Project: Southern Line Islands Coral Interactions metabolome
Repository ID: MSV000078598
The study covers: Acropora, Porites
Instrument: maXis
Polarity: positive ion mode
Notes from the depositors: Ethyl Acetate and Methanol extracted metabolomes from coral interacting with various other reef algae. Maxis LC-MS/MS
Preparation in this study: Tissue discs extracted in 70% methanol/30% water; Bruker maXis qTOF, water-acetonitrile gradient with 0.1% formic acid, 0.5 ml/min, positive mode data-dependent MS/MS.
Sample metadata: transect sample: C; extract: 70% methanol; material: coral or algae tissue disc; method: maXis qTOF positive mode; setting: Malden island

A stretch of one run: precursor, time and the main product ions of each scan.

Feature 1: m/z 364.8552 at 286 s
Peak m/z;Intensity
130.0489;0.43
136.0820;0.34
140.1441;1.00
173.1310;0.31
191.1160;0.32
193.0828;0.33
232.1684;0.41
234.1901;0.33
235.1754;0.45
236.2009;0.67
241.0710;0.32
243.0993;0.29
252.8428;0.30
258.1684;0.30
259.1094;0.33
302.9061;0.41
303.7380;0.28
304.7100;0.28
308.7844;0.42
318.2006;0.42
323.9208;0.28
326.3900;0.45
339.2062;0.37
346.8958;0.53
347.1628;0.37
347.1998;0.33
353.1551;0.32
363.2230;0.57

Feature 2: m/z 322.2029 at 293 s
Peak m/z;Intensity
131.0857;0.45
135.0830;0.48
135.8590;0.42
136.0702;0.46
136.9143;0.44
154.9870;0.44
164.9569;0.39
169.2119;0.42
175.1452;0.42
179.9238;0.54
183.0367;0.42
188.0165;0.42
200.9490;0.49
208.1963;0.42
220.1607;0.52
232.1166;0.47
234.1874;0.46
235.1160;0.41
239.0539;0.41
244.1397;0.54
246.1809;0.45
260.2009;0.69
264.2443;0.49
274.1753;0.62
276.2050;0.48
282.1242;0.46
290.9033;0.43
292.1921;1.00

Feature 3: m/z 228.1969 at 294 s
Peak m/z;Intensity
96.8950;0.35
101.9511;0.35
104.9592;0.40
109.1039;0.45
114.9533;0.42
116.9507;0.36
116.9700;0.25
118.9674;0.57
120.9522;0.99
123.0792;0.54
126.0266;0.33
127.0319;0.32
134.9396;0.42
138.9666;0.40
140.9633;0.47
156.9768;0.52
157.9782;0.54
158.9718;0.40
166.9593;0.36
174.9830;1.00
175.0252;0.08
184.9724;0.55
200.9913;0.42
209.9374;0.37
212.9124;0.12

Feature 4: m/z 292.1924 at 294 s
Peak m/z;Intensity
105.0714;0.04
109.0665;0.02
122.0603;0.04
136.0736;0.04
137.0838;0.17
138.0569;0.05
140.1069;0.02
149.9468;0.02
150.0896;0.10
164.0697;0.03
174.0749;0.03
179.2197;0.03
180.0627;0.03
181.0734;0.18
182.0785;0.06
192.1376;0.02
194.0811;0.36
195.0839;0.06
195.1097;0.02
208.0953;0.16
208.1389;0.02
209.0995;0.04
222.1138;0.03
236.1258;0.04
240.1877;0.03
246.1528;0.02
250.1444;0.05
292.1906;1.00

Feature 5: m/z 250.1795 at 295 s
Peak m/z;Intensity
50.9597;0.30
111.0856;0.45
122.0622;0.38
131.0812;0.43
134.0971;0.29
135.0506;0.40
136.9539;0.30
139.0370;0.32
140.1398;0.35
146.0391;0.33
157.1003;0.41
159.1124;0.32
160.9074;0.38
163.0758;0.31
167.0365;0.27
168.0102;0.42
185.1403;0.46
194.1183;0.38
196.0587;0.35
198.9212;0.47
207.1351;0.39
216.9378;1.00
226.8974;0.54
234.9474;0.91
236.8772;0.45
239.1740;0.42
246.9341;0.30
248.2024;0.27

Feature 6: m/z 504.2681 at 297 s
Peak m/z;Intensity
115.0536;0.28
133.0872;0.29
155.0937;0.31
179.0573;0.17
194.9512;0.21
209.0675;0.20
226.9005;0.20
233.1123;0.19
265.0506;0.17
266.1827;0.18
277.1553;0.26
280.2187;0.27
283.2051;0.17
287.1712;0.21
290.1198;0.22
309.0505;0.30
330.1508;0.25
334.8506;0.17
372.8526;0.21
386.0376;0.17
386.1041;0.20
386.9493;0.26
395.1909;0.24
417.2395;0.19
455.6667;0.20
486.2252;0.19
489.2889;0.21
504.2650;1.00

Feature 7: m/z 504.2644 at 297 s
Peak m/z;Intensity
131.0881;0.15
133.0941;0.16
158.9091;0.16
187.0953;0.20
197.0186;0.19
272.0596;0.18
275.0981;0.19
287.0936;0.21
295.1176;0.18
299.9031;0.18
349.1530;0.16
359.3834;0.17
363.0639;0.22
370.0294;0.21
398.9348;0.14
403.2955;0.21
410.1552;0.16
418.8102;0.20
429.2527;0.23
455.0126;0.21
469.2771;0.19
471.1286;0.18
486.2639;0.20
487.2421;0.22
489.2008;0.16
489.2360;0.18
491.2764;0.14
504.2612;1.00

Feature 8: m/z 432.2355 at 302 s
Peak m/z;Intensity
127.0296;0.56
132.0766;0.48
152.0525;0.62
173.0732;0.56
186.9755;0.48
190.0853;0.48
195.0956;0.57
219.0635;0.85
221.0771;0.49
239.1001;0.49
247.1875;0.54
250.1911;0.52
260.1385;0.51
263.1196;0.56
295.1943;0.48
317.1431;0.53
329.1629;1.00
330.1724;0.51
331.1665;0.75
334.1989;0.52
337.2574;0.99
338.8210;0.48
358.0488;0.56
361.2231;0.49
385.1190;0.48
388.2527;0.48
392.6902;0.48
398.6604;0.52

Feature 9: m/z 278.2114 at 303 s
Peak m/z;Intensity
115.9755;0.43
123.0659;0.43
124.0947;0.33
128.0230;0.34
131.0788;0.35
136.0748;0.36
148.0857;0.39
149.0220;0.36
150.0889;0.66
180.1040;0.67
185.1185;0.40
192.1403;0.32
192.9995;0.37
197.0966;0.34
197.8966;0.36
198.9297;0.67
199.9260;0.39
201.9743;0.34
210.8987;0.31
213.9241;0.38
217.9366;0.34
220.0425;0.36
234.1847;0.66
234.9515;0.45
235.1983;0.33
261.1474;0.39
275.9998;0.39
278.2090;1.00

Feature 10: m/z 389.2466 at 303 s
Peak m/z;Intensity
62.0843;0.39
105.0428;0.33
130.0502;0.57
131.0528;0.39
136.0748;0.32
139.8901;0.28
149.0253;0.29
174.9740;0.33
184.0693;0.45
199.0518;0.34
206.8973;0.35
206.9460;0.31
232.1680;0.34
251.0354;0.45
254.8719;0.32
260.2012;1.00
261.2031;0.91
271.1017;0.29
310.2621;0.30
312.3867;0.37
319.7321;0.46
323.2365;0.32
328.1970;0.38
330.2120;0.32
333.1662;0.37
360.1494;0.32
368.8814;0.31
387.2035;0.56

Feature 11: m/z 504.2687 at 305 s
Peak m/z;Intensity
97.0262;0.23
157.1276;0.29
161.1295;0.27
205.2345;0.25
249.1157;0.23
270.2273;0.28
289.1608;0.32
314.8749;0.27
317.2882;0.25
335.9145;0.22
351.0369;0.23
354.1837;0.28
371.9227;0.31
380.9197;0.23
386.2366;0.23
388.4654;0.28
390.9092;0.42
391.2831;0.25
408.8458;0.21
410.1789;0.32
431.3247;0.25
438.4928;0.31
446.8383;0.23
454.4009;0.27
501.4922;0.25
502.2814;0.27
502.4542;0.49
504.2655;1.00

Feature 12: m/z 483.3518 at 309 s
Peak m/z;Intensity
117.0949;0.12
144.0042;0.14
158.0806;0.19
163.0758;0.10
171.1176;0.11
184.1234;0.15
189.1727;0.10
193.1268;0.11
205.1577;0.10
213.0808;0.11
213.1622;0.10
216.1481;0.10
223.1446;0.12
239.1740;0.10
266.1111;0.15
293.2264;0.11
301.1483;0.13
302.1718;0.12
319.2376;0.20
337.2540;0.26
338.2477;0.27
351.1454;0.10
384.0223;0.18
412.2829;1.00
413.1919;0.11
414.3029;0.13
470.3167;0.10
481.2812;0.13

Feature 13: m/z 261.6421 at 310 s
Peak m/z;Intensity
113.9866;0.75
119.0239;0.73
125.0233;0.52
131.0015;0.57
134.9443;0.60
136.9213;0.55
139.0079;0.64
144.9684;0.73
150.0127;0.90
160.0078;0.55
178.1222;0.78
180.0708;0.69
185.1295;0.58
206.1453;0.64
213.1303;0.70
213.7816;0.60
217.0328;0.60
223.0882;0.63
231.1474;0.88
232.1349;0.84
238.9310;1.00
241.1604;0.52
244.1314;0.82
244.9303;0.60
253.0705;0.52
258.0883;0.61

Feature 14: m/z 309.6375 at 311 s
Peak m/z;Intensity
102.0255;0.81
102.0738;0.94
107.0123;0.79
109.9913;0.76
111.1192;0.79
113.0747;0.60
114.1099;0.84
135.0504;0.63
140.0056;0.62
145.0930;0.63
167.0931;0.84
181.0817;0.57
186.1084;0.60
219.1166;0.71
223.0882;0.71
225.0604;0.59
226.1217;0.86
243.1146;0.60
245.1484;0.81
251.7236;0.57
253.1531;0.79
256.0332;1.00
259.1124;0.67
262.1037;0.92
275.0717;0.71
279.0504;0.63
279.1568;0.60
285.0603;0.60

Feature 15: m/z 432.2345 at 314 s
Peak m/z;Intensity
52.0294;0.25
101.0768;0.23
108.0649;0.22
130.0692;0.28
157.1053;0.21
171.1229;0.28
174.0907;0.21
185.0780;0.21
191.0360;0.25
205.1569;0.47
209.1337;0.22
220.0643;0.22
227.1794;0.21
233.0645;0.24
244.1709;0.39
257.8325;0.25
261.2068;0.40
266.1956;0.21
270.1874;0.23
289.1476;0.27
297.1349;0.22
297.1936;0.21
318.1933;0.21
327.1477;0.55
329.1661;1.00
330.1726;0.33
388.2440;0.22
403.2316;0.23

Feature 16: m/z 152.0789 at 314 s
Peak m/z;Intensity
96.0310;0.50
105.0286;0.11
110.0080;0.32
114.0333;0.46
116.0613;0.39
116.9345;1.00
124.0571;0.34
125.0032;0.18
133.0069;0.33
134.9466;0.54

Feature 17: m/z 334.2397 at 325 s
Peak m/z;Intensity
109.8431;0.11
119.0760;0.07
123.0681;0.08
131.0926;0.07
136.0751;0.08
150.0931;0.08
151.0945;0.07
163.1037;0.08
172.1972;0.07
197.0716;0.09
208.0939;0.12
211.1561;0.07
219.0576;0.08
223.1267;0.11
224.1119;0.07
226.9664;0.07
230.9355;0.09
233.9304;0.10
234.0309;0.07
234.1841;1.00
235.1879;0.27
249.0685;0.07
251.0324;0.08
266.9950;0.07
283.2787;0.08
315.1508;0.08
332.2163;0.18
334.2391;0.32

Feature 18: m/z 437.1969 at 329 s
Peak m/z;Intensity
151.0700;0.96
161.0893;0.70
167.0314;0.77
182.0391;0.70
193.0826;1.00
196.8984;0.80
199.1053;0.77
209.1253;0.82
212.1000;0.73
223.1000;0.77
237.1530;0.80
245.1858;0.75
269.0054;0.70
288.8634;0.84
298.8940;0.73
304.0326;0.70
316.8916;0.82
329.2039;0.86
330.1616;0.73
332.1790;0.68
347.2329;0.70
353.0351;0.75
356.8372;0.70
361.1929;0.79
370.8683;0.98
387.9482;0.71
415.8177;0.71
435.2360;0.71

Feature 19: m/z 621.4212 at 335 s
Peak m/z;Intensity
101.0688;0.25
141.1477;0.16
243.0618;0.20
274.0822;0.15
279.0869;0.16
290.0755;0.16
296.9496;0.20
311.1252;0.16
323.9239;0.20
335.2220;0.16
347.1845;0.16
350.8954;0.18
360.1910;0.22
376.1107;0.17
392.2289;0.17
396.1329;0.14
401.0044;0.16
413.2646;0.17
421.0246;0.14
437.1937;0.15
441.9005;0.18
452.1850;0.19
464.9624;0.15
471.2104;0.15
530.9579;0.22
561.3530;0.15
574.2192;0.17
621.4174;1.00

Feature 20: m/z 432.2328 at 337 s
Peak m/z;Intensity
111.0206;0.39
115.0344;0.31
127.0330;0.32
173.0156;0.32
174.1089;0.33
186.1354;0.32
190.0615;0.33
197.0743;0.32
203.0308;0.30
203.0648;0.48
204.8926;0.30
207.0168;0.35
217.0884;0.35
225.1354;0.30
227.0653;0.32
235.1154;0.34
237.1314;0.75
258.1489;0.32
263.8885;0.35
270.1805;0.32
311.1578;0.91
312.1667;0.44
329.1668;1.00
330.1681;0.51
331.1631;0.31
367.6631;0.33
388.2397;0.43
430.2787;0.38

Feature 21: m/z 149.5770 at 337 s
Peak m/z;Intensity
87.0227;0.47
90.9017;0.34
90.9776;0.37
96.0271;0.49
97.9912;0.49
103.0371;0.51
104.0085;0.48
105.0337;0.90
107.0884;0.12
112.0084;0.33
114.0404;1.00
114.9106;0.38
116.0677;0.47
116.9313;0.43
119.0651;0.54
121.0233;0.35
122.0216;0.40
124.0127;0.54
124.9653;0.43
129.0610;0.84
133.0091;0.39
133.0734;0.30
135.0598;0.21
138.0286;0.54
142.0168;0.48
147.0223;0.57

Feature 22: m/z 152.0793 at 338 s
Peak m/z;Intensity
87.0237;0.30
94.0307;0.30
95.0661;0.25
96.0326;0.73
106.0304;0.33
106.0672;0.24
109.9495;0.29
110.0100;0.31
114.0385;1.00
124.0038;0.41
124.0516;0.40
125.9596;0.30
126.9668;0.21
127.1373;0.06
128.0230;0.33
130.9787;0.27
131.9759;0.30
133.0068;0.22
134.9393;0.30
138.0209;0.80
138.0624;0.25
147.0234;0.33
150.1296;0.32

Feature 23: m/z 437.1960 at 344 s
Peak m/z;Intensity
123.1189;0.23
147.0124;0.15
149.0222;0.17
155.9425;0.20
172.0980;0.11
185.1376;0.15
245.1110;0.13
253.1782;0.15
261.1283;0.13
262.2036;0.14
264.0891;0.11
265.0570;0.14
271.1248;0.16
280.8987;0.11
290.9339;0.17
302.1442;0.13
303.1206;0.13
309.2149;0.14
309.9819;0.15
311.0832;0.15
314.3211;0.12
314.8612;0.19
332.3096;0.12
355.8266;0.16
391.0316;0.14
392.2566;0.15
408.9388;0.14
437.1929;1.00

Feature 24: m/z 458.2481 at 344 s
Peak m/z;Intensity
107.0843;0.48
143.0767;0.51
145.1050;0.43
171.0239;0.54
175.1295;0.50
185.1349;0.50
186.0839;0.46
186.1111;0.57
205.1320;0.52
215.0581;0.50
221.9508;0.55
223.0971;0.54
266.1307;0.45
270.1393;0.45
271.2198;0.54
281.2672;0.58
313.1789;0.52
321.8855;0.48
327.1920;0.49
330.2592;0.57
338.1873;0.46
355.1866;1.00
381.2193;0.44
396.9496;0.50
410.2278;0.45
415.2786;0.46
427.2427;0.45
438.0183;0.44

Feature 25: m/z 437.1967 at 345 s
Peak m/z;Intensity
93.0720;0.87
126.0355;0.77
179.0758;0.92
191.9999;0.96
193.0880;0.87
196.9821;1.00
197.0799;0.74
211.0201;0.83
219.0340;0.91
223.1237;0.91
227.1102;0.79
231.8558;0.83
235.1464;0.87
239.1677;0.83
243.0400;0.74
250.9850;0.87
257.0914;0.85
312.1229;0.96
316.9055;0.96
317.1891;0.77
341.2321;0.83
347.2252;0.77
359.2209;0.89
375.0229;0.75
380.0386;0.75
390.2643;1.00
410.8888;0.87
435.2749;0.75

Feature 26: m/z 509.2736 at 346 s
Peak m/z;Intensity
105.0754;0.19
132.1017;0.17
141.0649;0.18
145.1049;0.18
174.1220;0.18
179.8570;0.23
183.0366;0.18
197.1336;0.18
198.1374;0.18
201.0617;0.18
221.1096;0.17
245.1171;0.16
281.1187;0.22
282.0806;0.15
287.1406;0.19
321.1109;0.16
336.0678;0.18
353.1807;0.17
353.8169;0.25
357.2131;0.18
369.1529;0.17
404.2191;0.16
405.1800;0.15
433.2532;0.17
452.9809;0.16
507.2871;0.26
507.3287;0.29
509.2738;1.00

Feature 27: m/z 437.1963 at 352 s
Peak m/z;Intensity
108.0525;0.27
112.9880;0.30
130.0556;0.24
161.0136;0.24
173.0943;0.24
185.0103;0.28
194.1101;0.23
201.0987;0.23
221.0892;0.23
223.1269;0.23
224.0912;0.23
232.9362;0.26
235.1651;0.24
237.1262;0.23
238.9680;0.24
239.1619;0.23
247.2002;0.22
274.0001;0.25
275.0620;0.28
279.0966;0.23
279.9157;0.26
291.9874;0.24
294.1919;0.23
303.1208;0.43
305.0956;0.22
373.3026;0.29
378.8803;0.24
437.1990;1.00

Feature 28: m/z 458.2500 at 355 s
Peak m/z;Intensity
140.1470;0.49
143.0910;0.97
163.0346;0.48
164.9237;0.40
168.1522;0.43
177.0337;0.38
186.1072;0.41
216.1365;0.42
225.1411;0.53
231.0596;0.45
249.1220;0.42
254.1482;0.39
257.1180;1.00
258.2705;0.51
263.0067;0.39
309.1380;0.40
331.1352;0.44
337.1834;0.66
355.1855;0.61
359.1306;0.41
370.0256;0.39
371.2096;0.43
386.3701;0.47
414.2587;0.66
415.2670;0.42
416.2603;0.55
417.2557;0.39
427.2963;0.40

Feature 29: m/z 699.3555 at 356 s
Peak m/z;Intensity
113.0599;0.06
135.1178;0.08
137.0634;0.09
177.0522;0.07
216.1190;0.10
296.0895;0.06
309.1135;0.09
313.3621;0.06
349.1747;0.08
358.1539;0.08
379.1703;0.07
399.1610;0.08
411.4340;0.07
413.0424;0.08
421.2168;0.08
423.2698;0.07
437.1953;0.17
501.7871;0.06
510.2892;0.08
535.3627;0.08
535.7220;0.07
592.3696;0.06
599.2048;0.07
686.9124;0.07
696.7961;0.06
697.3414;1.00
697.7343;0.07
699.3530;0.32

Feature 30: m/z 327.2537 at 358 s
Peak m/z;Intensity
109.0643;0.55
123.1188;0.35
133.0986;0.35
137.0632;0.35
145.0991;0.53
149.1338;0.44
163.1468;0.36
169.0850;0.35
172.1082;0.47
175.1530;0.38
179.1423;0.44
193.0133;0.31
195.1177;0.49
197.0884;0.33
198.1206;0.40
209.1198;0.31
215.0916;1.00
219.0958;0.39
229.0760;0.33
230.1104;0.38
231.0563;0.31
235.1098;0.34
248.0799;0.41
251.1226;0.38
253.1178;0.44
256.8680;0.51
288.1565;0.44
289.1202;0.44

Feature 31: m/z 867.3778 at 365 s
Peak m/z;Intensity
279.1003;0.07
410.7080;0.09
425.2666;0.07
437.2037;0.16
439.2108;0.09
451.1638;0.07
451.2212;0.08
453.1701;1.00
454.1672;0.56
455.1684;0.14
455.2338;0.11
461.2411;0.10
472.1577;0.08
472.9451;0.07
480.9734;0.11
489.3112;0.10
503.5769;0.07
507.3087;0.09
546.2119;0.09
574.4633;0.10
581.2811;0.09
659.9943;0.08
693.1972;0.07
715.4709;0.09
729.3311;0.08
817.3992;0.08
823.2706;0.07
865.4861;0.11

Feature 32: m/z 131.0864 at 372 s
Peak m/z;Intensity
76.9582;0.28
102.0458;0.38
115.0570;1.00
128.0658;0.28

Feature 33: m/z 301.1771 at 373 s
Peak m/z;Intensity
99.8582;0.46
105.0655;0.44
107.0907;0.42
115.0607;0.34
117.0737;0.39
124.0507;0.55
128.0593;0.54
131.0867;1.00
133.0714;0.41
134.1043;0.38
141.0227;0.34
145.1029;0.67
156.9211;0.39
163.1092;0.46
169.0544;0.38
181.1035;0.36
182.9052;0.39
186.0925;0.46
190.0995;0.38
192.0335;0.36
202.0739;0.36
225.1534;0.36
228.0296;0.38
231.0873;0.39
257.2006;0.43
260.9262;0.39
279.0842;0.35
299.2182;0.53

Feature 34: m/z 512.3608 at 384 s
Peak m/z;Intensity
104.1060;0.87
107.0494;0.46
115.0558;0.51
127.0723;0.52
147.0414;0.60
157.0829;0.48
157.1004;0.49
203.0366;0.56
208.9898;0.54
226.0858;0.57
240.1385;0.52
242.2806;0.48
262.1328;0.48
263.1279;0.57
264.1344;0.51
267.1154;0.54
267.1617;0.46
279.0887;0.49
287.1206;0.54
297.0973;0.47
328.0170;0.72
346.0879;0.47
351.1642;0.49
395.0842;0.46
469.2470;0.63
473.8759;0.53
477.2352;0.47
512.3536;1.00

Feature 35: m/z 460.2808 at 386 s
Peak m/z;Intensity
116.0700;0.29
145.9990;0.31
157.1030;0.27
158.0884;0.37
167.0366;0.35
176.1530;0.26
219.0755;0.26
236.1825;0.39
251.0515;0.26
276.8838;0.35
281.0623;0.27
286.2114;0.26
291.1174;0.26
319.1848;0.27
324.0569;0.38
335.1531;0.53
337.2793;0.70
360.2330;0.32
380.3187;0.44
381.3159;0.40
385.1936;0.27
388.1288;0.29
399.3286;0.56
417.2354;1.00
423.3315;0.28
457.2870;0.27
457.4045;0.59
458.4043;0.55

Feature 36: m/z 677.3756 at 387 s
Peak m/z;Intensity
132.0996;0.23
281.1149;0.19
281.1891;0.20
282.1144;0.21
365.1339;0.25
385.1936;0.23
390.2688;0.23
392.9273;0.22
393.2667;0.20
408.3074;0.20
409.2531;0.17
413.1113;0.22
414.2043;0.21
419.1901;0.19
423.1513;0.19
444.3100;0.18
477.7965;0.20
496.9085;0.25
498.1160;0.21
506.7887;0.22
510.5548;0.18
593.0919;0.22
598.2701;0.17
611.2944;0.22
625.2599;0.18
647.7595;0.18
657.1747;0.18
677.3704;1.00

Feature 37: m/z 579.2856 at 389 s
Peak m/z;Intensity
135.0553;0.15
181.0844;0.17
187.1116;0.18
193.0826;0.17
214.9939;0.15
262.1488;0.16
264.0049;0.17
271.1313;0.99
272.0793;0.15
272.1362;0.36
273.1262;0.20
283.0242;0.18
289.1509;0.18
301.1382;0.15
321.1824;0.16
327.1971;0.18
331.1883;0.75
332.1871;0.39
335.1332;0.15
339.1802;0.17
341.0455;0.16
351.2792;0.15
353.2674;1.00
354.2679;0.33
355.2711;0.18
394.0284;0.18
431.2094;0.16
577.3928;0.29

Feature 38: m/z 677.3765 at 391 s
Peak m/z;Intensity
104.1086;0.05
123.0792;0.05
233.1882;0.06
247.1342;0.05
263.1163;0.06
295.2064;0.05
301.2073;0.05
318.3032;0.06
321.2073;0.05
338.3815;0.04
343.1946;0.05
347.6705;0.04
347.9452;0.04
359.1644;0.04
360.8902;0.05
389.2821;0.05
429.2319;0.04
435.0324;0.05
438.1848;0.05
460.1725;0.05
481.1823;0.05
483.5471;0.05
515.3143;0.04
540.3197;0.05
551.3258;0.05
630.9506;0.06
675.3081;0.05
677.3704;1.00

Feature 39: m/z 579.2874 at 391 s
Peak m/z;Intensity
92.0534;0.28
121.0671;0.26
133.0665;0.26
133.0895;0.26
177.0362;0.28
189.1261;0.26
205.0550;0.31
205.1063;0.25
235.0916;0.28
245.2231;0.31
250.0054;0.25
269.1190;0.27
270.3126;0.26
271.1314;0.86
272.1286;0.43
272.1586;0.34
292.1504;0.28
301.1486;0.33
305.1440;0.27
329.1822;0.29
331.2509;0.26
332.1798;1.00
353.2619;0.93
354.2679;0.56
372.1687;0.27
393.2741;0.36
525.7172;0.27
545.5183;0.28

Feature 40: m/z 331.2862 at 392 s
Peak m/z;Intensity
88.9502;0.38
89.0028;0.36
106.0774;0.47
116.0612;0.42
119.0911;0.44
125.0556;0.39
131.0902;0.50
134.0962;0.41
136.9375;0.39
146.9737;0.42
154.9374;0.53
167.1072;0.37
176.1052;0.45
176.9938;0.50
177.0300;0.97
178.0306;0.40
182.9773;0.50
188.9728;0.47
193.0880;0.43
200.9432;0.40
217.9425;0.39
221.0149;0.67
233.0889;1.00
236.1180;0.53
237.2233;0.42
251.0944;0.39
286.9315;0.56
289.1517;0.85

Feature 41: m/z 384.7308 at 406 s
Peak m/z;Intensity
94.8644;0.12
104.1040;0.15
121.0606;0.14
133.1033;0.13
153.1368;0.13
155.1383;0.12
167.0674;0.13
196.1061;0.16
217.1003;0.14
226.0116;0.13
235.2077;0.12
253.7866;0.17
261.1556;0.15
261.2795;0.14
270.1656;0.14
271.1292;1.00
271.1642;0.12
277.1808;0.20
281.1657;0.14
302.8019;0.12
303.1033;0.15
320.2629;0.12
321.1254;0.14
331.2604;0.13
332.0122;0.14
349.2628;0.13
364.9056;0.13
382.2499;0.14

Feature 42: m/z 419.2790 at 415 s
Peak m/z;Intensity
47.0225;0.07
80.9312;0.09
103.0553;0.08
104.8735;0.09
106.0775;0.09
116.9872;0.07
123.1175;0.08
133.0986;0.07
161.1321;0.08
167.0750;0.07
169.0307;0.07
179.1051;0.08
241.0613;0.08
247.1717;0.07
251.1237;0.09
283.2651;0.09
294.1438;0.08
309.2357;0.07
315.2072;0.07
320.1878;0.07
342.1592;0.09
357.2544;0.10
389.2741;0.07
399.1730;0.08
404.8195;0.07
414.0822;0.09
417.2918;0.09
419.2769;1.00

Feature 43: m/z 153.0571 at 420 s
Peak m/z;Intensity
113.9654;1.00
115.0580;0.66
124.0062;1.00
125.9329;0.30
133.0827;0.95
151.1288;0.77

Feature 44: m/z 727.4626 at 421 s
Peak m/z;Intensity
135.0461;0.09
177.1094;0.08
195.1096;0.09
235.1284;0.10
301.1488;0.08
301.2283;0.09
345.1963;0.08
359.1949;0.11
361.1364;0.09
375.2682;0.11
375.3164;0.09
376.2509;0.24
382.2164;0.09
387.1535;0.09
403.2358;0.09
417.1949;0.10
456.7849;0.09
469.1049;0.09
477.3072;0.11
479.1765;0.08
493.0693;0.09
555.5403;0.09
580.2065;0.11
601.8779;0.09
612.3428;0.11
630.8361;0.08
667.2078;0.09
727.4642;1.00

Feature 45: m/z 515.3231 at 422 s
Peak m/z;Intensity
104.1046;0.20
121.1023;0.20
131.0722;0.21
139.0723;0.22
140.1399;0.20
152.1189;0.21
240.0800;0.30
244.2767;0.22
249.0310;0.21
252.1336;0.22
263.1360;0.23
263.1973;0.22
269.9366;0.23
270.3180;1.00
271.1322;0.60
271.3211;0.22
281.1024;0.20
286.1940;0.21
291.2193;0.23
322.1964;0.22
333.1230;0.24
338.0853;0.20
363.1437;0.21
447.3315;0.21
448.2960;0.21
458.7309;0.24
459.2838;0.56
515.3174;0.46

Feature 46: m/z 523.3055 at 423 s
Peak m/z;Intensity
105.0715;0.05
139.0770;0.04
170.0909;0.05
176.0395;0.04
179.1533;0.04
183.8875;0.05
184.0720;0.09
191.0747;0.06
193.0966;0.04
219.1462;0.05
249.1504;0.05
261.1381;0.04
270.3165;0.15
271.1299;0.18
272.1350;0.05
273.1448;1.00
274.1471;0.15
275.1509;0.04
277.6958;0.06
279.1518;0.07
305.0679;0.05
375.2278;0.06
435.3037;0.07
504.3095;0.04
507.2862;0.04
520.3178;0.05
521.2960;0.05
523.2997;0.05

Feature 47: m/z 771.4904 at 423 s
Peak m/z;Intensity
133.0850;0.08
182.0580;0.09
285.1445;0.07
293.1797;0.07
294.1988;0.09
333.1485;0.07
336.1449;0.08
338.8800;0.07
374.2222;0.08
379.2171;0.08
388.2740;0.08
390.2963;0.08
419.1689;0.08
421.3110;0.14
435.1450;0.09
490.2714;0.07
540.8987;0.08
543.3130;0.07
566.2070;0.08
567.6713;0.10
577.9507;0.08
611.1369;0.08
619.2575;0.07
640.2893;0.07
673.6342;0.07
680.9166;0.08
727.1718;0.09
771.4805;1.00

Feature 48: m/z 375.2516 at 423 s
Peak m/z;Intensity
61.9809;0.32
119.0858;0.37
122.0767;0.29
127.0746;0.29
128.9843;0.41
131.0915;0.36
142.0620;0.35
160.0881;0.36
163.0658;0.34
167.0829;0.34
172.9739;0.31
175.0348;0.31
183.0638;0.29
183.1176;0.30
202.9573;0.44
204.1841;0.29
205.0296;0.30
233.2006;0.37
246.1031;0.34
252.8903;0.31
262.0942;0.31
275.1313;0.39
300.1895;0.31
303.1173;0.32
317.1824;0.36
327.9126;0.38
343.1102;0.36
375.2553;1.00

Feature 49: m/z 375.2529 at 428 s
Peak m/z;Intensity
106.9628;0.42
129.9919;0.32
131.0857;0.31
145.0665;0.33
165.1256;0.31
180.0439;0.32
182.0283;0.30
189.1261;0.43
192.0468;0.34
193.0770;0.32
197.1470;0.35
198.0142;0.30
199.0939;0.31
232.0680;0.28
235.0641;0.52
263.1195;0.33
266.1273;0.34
275.0748;0.31
289.1561;0.31
305.2065;0.28
309.1343;0.29
315.1908;0.31
317.1360;0.35
322.1711;0.31
335.6594;0.37
355.2297;0.35
373.2259;0.34
375.2502;1.00

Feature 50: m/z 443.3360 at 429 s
Peak m/z;Intensity
119.0499;0.19
133.0940;0.20
146.0847;0.20
169.0799;0.20
174.0695;0.24
207.0810;0.19
214.9267;0.19
221.0386;0.19
230.0591;0.19
235.1421;0.20
254.1385;0.19
281.1488;0.21
303.1551;0.17
307.1219;0.21
325.2363;0.17
327.1954;0.17
331.2219;0.17
343.2277;0.21
350.7127;0.23
359.2926;0.19
365.1373;0.18
379.3794;0.20
380.3220;0.22
383.1686;0.19
415.2819;0.19
428.2592;0.19
441.3275;0.17
443.3344;1.00

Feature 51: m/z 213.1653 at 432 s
Peak m/z;Intensity
98.9709;0.45
105.0755;0.47
110.9787;0.47
112.9985;0.32
116.0485;0.47
124.0083;0.33
125.0923;0.44
128.0607;1.00
130.0805;0.57
133.1056;0.54
136.0772;0.37
142.0786;0.44
143.0957;0.34
144.0926;0.39
145.0355;0.44
152.9989;0.33
157.0954;0.31
158.9317;0.62
159.1149;0.34
166.0631;0.18
168.1032;0.45
184.1019;0.42
184.1208;0.40
185.0483;0.29
186.9946;0.38
188.0575;0.20
191.9725;0.65
196.1005;0.48
